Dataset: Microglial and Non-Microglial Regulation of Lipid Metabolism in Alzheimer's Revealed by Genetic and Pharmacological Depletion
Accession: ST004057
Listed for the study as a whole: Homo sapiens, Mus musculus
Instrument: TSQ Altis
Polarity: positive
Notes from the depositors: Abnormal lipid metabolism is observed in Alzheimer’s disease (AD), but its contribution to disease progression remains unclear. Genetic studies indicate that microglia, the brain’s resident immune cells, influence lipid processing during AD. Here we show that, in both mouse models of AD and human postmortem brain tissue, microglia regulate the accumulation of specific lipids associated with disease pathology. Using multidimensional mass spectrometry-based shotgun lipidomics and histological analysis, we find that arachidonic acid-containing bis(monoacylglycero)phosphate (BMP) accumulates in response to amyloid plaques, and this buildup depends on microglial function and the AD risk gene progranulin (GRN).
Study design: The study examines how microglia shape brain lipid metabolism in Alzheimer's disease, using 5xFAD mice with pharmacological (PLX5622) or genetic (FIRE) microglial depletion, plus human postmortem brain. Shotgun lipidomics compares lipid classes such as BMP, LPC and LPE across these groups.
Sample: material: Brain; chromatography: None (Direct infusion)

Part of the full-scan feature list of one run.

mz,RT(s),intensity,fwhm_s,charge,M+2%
643.6,341,2.5e5,46,-,-
972.8,341,2.4e5,7,-,-
665.9,341,2.3e5,12,-,-
985.8,341,2.2e5,24,-,-
949.3,341,2.1e5,14,1,-
644.5,342,2.9e5,13,-,-
715.5,342,2.7e5,32,-,-
987.7,342,2.4e5,34,-,-
698.2,343,2.9e5,14,-,-
717.5,343,2.9e5,32,-,-
610.9,343,2.8e5,16,-,-
718.4,343,2.7e5,38,-,-
604.5,343,2.6e5,51,-,-
623.9,343,2.5e5,6,-,-
884.9,343,2.4e5,21,-,-
950.8,343,2.3e5,17,-,-
851.0,343,2.1e5,6,-,-
613.2,343,1.9e5,6,-,-
751.7,343,2.9e5,12,-,-
673.6,343,2.7e5,35,-,-
919.2,343,2.7e5,10,-,-
645.9,343,2.6e5,11,-,-
990.1,343,2.2e5,12,-,-
953.4,343,2.2e5,33,-,-
873.9,343,1.5e5,4,-,-
899.1,344,2.6e5,6,-,-
972.0,344,2.2e5,10,-,-
676.6,344,2.1e5,19,-,-
909.1,344,2.1e5,6,-,-
876.5,345,2.9e5,44,-,-
864.3,345,2.8e5,7,-,-
653.8,345,2.7e5,12,-,-
662.1,345,2.5e5,37,-,-
727.8,345,2.5e5,9,-,-
973.4,345,2.3e5,11,-,-
614.6,345,2.3e5,5,-,-
962.0,345,2.2e5,14,-,-
748.8,346,2.9e5,4,-,-
974.6,347,2.7e5,6,-,-
732.0,347,2.5e5,18,-,-
921.1,347,2.4e5,15,-,-
613.8,347,1.8e5,9,-,-
998.4,347,2.9e5,26,-,-
847.0,347,2.8e5,10,-,-
627.7,347,2.6e5,51,-,-
729.5,347,2.3e5,13,-,-
689.1,347,2.2e5,9,-,-
994.8,347,1.9e5,11,-,-
878.0,348,2.8e5,18,-,-
635.4,348,2.6e5,5,-,-
663.7,348,2.6e5,20,-,-
720.4,348,2.1e5,19,-,-
892.8,349,2.9e5,7,-,-
623.6,349,2.6e5,26,-,-
889.5,349,2.5e5,20,-,-
602.5,349,2.4e5,18,-,-
615.1,349,2.4e5,45,-,-
958.0,349,2.4e5,12,-,-
932.9,349,2.4e5,7,-,-
668.0,349,2.4e5,11,-,-
728.3,349,2.3e5,29,-,-
912.2,349,1.9e5,10,-,-
907.0,349,1.5e5,8,-,-
986.7,350,2.9e5,18,-,-
977.4,350,2.9e5,57,-,-
674.5,350,2.9e5,53,-,-
861.4,350,2.8e5,35,-,-
981.8,350,2.3e5,4,-,-
941.9,350,2.2e5,6,-,-
686.0,350,2.2e5,6,-,-
660.1,350,2.2e5,19,-,-
691.2,351,2.9e5,9,-,-
893.8,351,2.9e5,20,-,-
654.5,351,2.8e5,25,-,-
941.4,351,2.5e5,31,-,-
624.2,351,2.3e5,44,-,-
956.2,351,2.3e5,12,-,-
960.1,351,2.0e5,8,-,-
688.3,352,2.6e5,43,-,-
973.9,352,2.5e5,25,-,-
990.2,352,2.4e5,6,-,-
608.7,352,2.4e5,13,-,-
917.7,352,2.4e5,18,-,-
671.0,352,2.4e5,10,-,-
891.9,352,2.5e5,27,-,-
984.6,352,2.4e5,20,-,-
926.4,352,2.0e5,11,1,-
703.9,353,2.6e5,9,-,-
958.5,353,2.6e5,32,-,-
729.2,353,2.6e5,6,-,-
889.0,353,2.4e5,18,-,-
662.4,353,2.3e5,6,-,-
647.0,353,2.3e5,6,-,-
715.8,353,2.2e5,29,-,-
644.8,354,2.8e5,26,-,-
621.3,354,2.6e5,7,-,-
904.8,354,2.4e5,11,-,-
967.7,354,2.1e5,6,-,-
671.9,354,1.9e5,19,-,-
896.9,354,1.5e5,6,-,-
